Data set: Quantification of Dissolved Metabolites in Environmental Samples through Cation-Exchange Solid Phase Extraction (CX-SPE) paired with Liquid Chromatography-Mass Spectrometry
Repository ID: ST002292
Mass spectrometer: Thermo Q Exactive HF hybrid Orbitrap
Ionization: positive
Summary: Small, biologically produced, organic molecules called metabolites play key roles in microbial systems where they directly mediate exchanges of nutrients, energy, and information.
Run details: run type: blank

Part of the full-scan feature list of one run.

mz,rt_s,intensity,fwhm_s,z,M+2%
187.079,113,6.9e4,4,-,-
166.123,113,6.5e4,19,-,-
206.118,113,6.5e4,13,-,-
180.138,113,5.9e4,17,-,-
223.154,113,5.2e4,14,-,-
260.165,113,4.2e4,21,-,-
131.118,113,4.2e4,12,-,-
288.228,113,4.1e4,6,-,-
288.217,113,3.9e4,7,-,-
154.098,113,3.1e4,9,-,-
329.280,113,3.0e4,21,-,-
167.118,113,3.0e4,15,-,-
133.084,113,2.9e4,8,-,-
227.317,113,2.9e4,9,-,-
229.032,113,2.5e4,7,-,-
126.086,113,2.4e4,7,-,-
156.138,114,1.0e5,15,-,-
166.975,114,5.4e4,19,-,-
186.149,114,5.0e4,26,-,-
346.270,114,3.8e4,5,-,-
103.076,114,3.8e4,6,-,-
135.097,114,3.4e4,9,-,-
134.097,114,2.8e4,9,-,-
144.081,115,7.7e4,11,-,-
168.138,115,7.0e4,17,-,-
134.090,115,6.9e4,10,-,-
153.102,115,3.7e4,46,-,-
411.260,115,2.7e4,7,-,-
302.185,115,2.6e4,6,-,-
157.134,116,1.2e5,9,-,-
398.125,116,3.5e4,6,-,-
61.048,116,2.9e4,26,-,-
131.163,116,2.8e4,346,-,-
108.081,116,2.7e4,17,-,-
185.129,116,2.7e4,8,-,-
190.050,116,1.0e5,10,-,-
121.029,116,5.4e4,9,-,-
467.151,116,4.2e4,13,-,-
217.107,116,3.1e4,9,-,-
407.050,116,2.6e4,31,-,-
